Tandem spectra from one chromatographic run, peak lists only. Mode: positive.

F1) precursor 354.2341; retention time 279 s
95.0490=8
105.0710=7
123.0822=7
209.1174=9
247.0837=10
269.1103=10
287.1176=16
351.2116=15
352.2206=50
354.2340=100

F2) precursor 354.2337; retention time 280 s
137.0957=6
195.1030=6
269.1081=7
273.1003=8
287.1170=13
335.2183=10
351.2160=14
352.1863=9
352.2202=37
354.2350=100

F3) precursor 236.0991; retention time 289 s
105.0326=27
131.0022=16
153.0224=23
171.0330=39
189.0432=64
193.0370=12
201.0433=21
207.0548=18
209.0476=24
227.0585=100

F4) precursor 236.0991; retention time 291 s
105.0327=13
149.0117=12
153.0226=20
171.0334=47
189.0427=62
197.0482=12
201.0430=20
207.0533=20
209.0483=30
227.0587=100

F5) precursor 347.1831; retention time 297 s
125.0956=15
193.1220=21
211.1324=23
229.0764=24
247.0857=32
285.1009=34
293.2088=20
345.1704=17
345.1975=16
347.1829=100

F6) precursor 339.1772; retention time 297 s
105.0327=19
107.0834=15
133.1009=19
149.0586=15
151.0727=14
163.0749=21
245.0710=15
337.1044=100
337.1974=55
339.1743=30

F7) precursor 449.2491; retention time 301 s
125.0955=13
139.1120=11
193.1208=12
227.1269=13
241.1444=9
259.1567=10
333.0941=20
351.2126=16
447.2352=64
449.2503=100

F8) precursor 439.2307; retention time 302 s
123.0794=8
133.1017=5
149.0972=5
163.1117=5
233.0745=5
249.1459=16
251.1201=5
436.2725=100
437.2518=48
439.2307=52

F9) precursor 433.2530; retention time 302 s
125.0947=5
133.0996=5
149.0954=4
249.1446=7
317.1698=4
417.2601=7
430.2890=5
431.2050=16
431.2428=30
433.2544=100

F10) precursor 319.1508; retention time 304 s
95.0500=8
149.0580=9
149.0968=10
150.0607=9
197.1148=12
229.0712=9
245.0683=10
247.0841=10
317.1718=8
319.1506=100

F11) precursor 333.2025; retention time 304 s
105.0328=32
106.0364=4
107.0859=5
121.0274=9
149.0588=100
150.0621=18
165.0554=8
193.1205=6
331.1859=6
333.2018=34

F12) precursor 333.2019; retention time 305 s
105.0322=29
106.0365=4
121.0277=60
122.0311=6
149.0591=100
150.0629=8
165.0534=56
166.0560=6
331.1860=5
333.2038=21

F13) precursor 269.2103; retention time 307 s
79.0536=17
93.0689=18
95.0849=21
105.0696=11
107.0854=13
109.1011=11
145.0992=13
237.0995=22
249.1434=26
267.1549=100

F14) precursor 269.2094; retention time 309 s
79.0530=11
93.0695=11
119.0858=11
121.0997=11
133.1013=10
197.0101=12
219.0882=17
237.0997=34
249.1443=21
267.1555=100

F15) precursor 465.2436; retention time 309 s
125.0944=7
149.0214=8
149.0589=31
180.1001=10
233.0749=8
245.0728=7
462.2501=10
463.2316=48
463.2635=81
465.2468=100

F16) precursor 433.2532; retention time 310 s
125.0953=15
155.1032=7
209.1544=6
227.1258=8
245.1365=10
335.1824=13
417.2579=8
431.2043=15
431.2444=42
433.2533=100

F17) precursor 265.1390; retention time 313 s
105.0695=36
135.0786=49
149.0951=35
171.0346=47
185.0484=35
187.1076=33
215.0204=57
245.0688=39
249.1454=100
265.1403=68

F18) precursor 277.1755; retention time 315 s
93.0693=10
95.0857=9
105.0334=8
107.0818=12
119.0848=10
135.1147=8
234.9517=24
247.0814=8
275.2774=15
277.1755=100

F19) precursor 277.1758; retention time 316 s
81.0694=8
93.0689=6
107.0851=6
119.0835=6
121.1012=6
222.1067=6
234.9492=15
245.0695=6
275.2765=9
277.1748=100

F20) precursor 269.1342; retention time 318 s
95.0862=9
121.1012=7
128.9849=7
133.1009=9
151.1114=9
165.0043=7
215.0208=10
245.0669=8
249.1432=26
267.1552=100

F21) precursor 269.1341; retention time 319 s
107.0847=16
109.0638=8
119.0830=8
133.0992=9
145.1017=9
146.9966=8
151.1101=10
215.0222=8
249.1421=24
267.1544=100

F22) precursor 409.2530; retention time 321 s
109.0998=6
135.0784=6
159.1184=5
207.1351=5
255.0942=5
263.0752=6
406.2243=5
407.2019=25
407.2367=53
409.2539=100

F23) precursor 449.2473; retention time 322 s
125.0936=9
133.1008=7
147.1158=9
163.0726=7
249.1469=7
389.2188=8
446.2582=8
447.2380=72
447.2675=100
449.2501=89

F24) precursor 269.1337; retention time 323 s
95.0835=13
105.0425=8
107.0850=10
128.9853=9
133.0992=9
201.0408=9
215.0221=9
249.1434=28
267.1537=100
269.1349=15

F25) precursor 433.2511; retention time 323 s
125.0954=3
133.1003=3
136.0601=6
139.0478=3
209.1166=3
233.1097=3
351.1732=3
430.2718=3
431.2357=27
433.2528=100

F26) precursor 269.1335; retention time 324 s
93.0672=9
107.0862=11
153.0527=11
199.0634=8
209.1149=39
219.0530=13
237.0627=18
249.1415=16
267.1538=100
269.1332=22

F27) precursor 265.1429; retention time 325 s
91.0515=24
95.0835=23
105.0675=25
163.1084=23
209.1178=27
215.0218=33
249.1459=100
259.1226=25
261.0968=23
265.1391=55

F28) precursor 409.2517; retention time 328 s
95.0843=3
109.0636=2
133.0969=2
149.0945=3
249.1451=3
269.1332=3
353.1947=3
389.2252=3
407.2368=16
409.2531=100

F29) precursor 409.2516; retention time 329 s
121.0976=3
125.0947=3
133.0993=3
245.0658=3
263.0781=3
269.1344=5
353.1955=3
385.1860=4
407.2344=17
409.2527=100

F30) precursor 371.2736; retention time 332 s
95.0844=8
107.0835=7
109.0998=8
133.1005=9
135.1145=9
147.0424=8
245.0671=13
263.0778=12
369.2557=23
371.2726=100

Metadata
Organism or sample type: Homo sapiens
Acquired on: impact
This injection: extract: methanol-water (1:1); clinical group: healthy; method: C18 reverse phase, positive ESI, Bruker Maxis Impact; material: feces
Title: SEED Grants - - Fecal
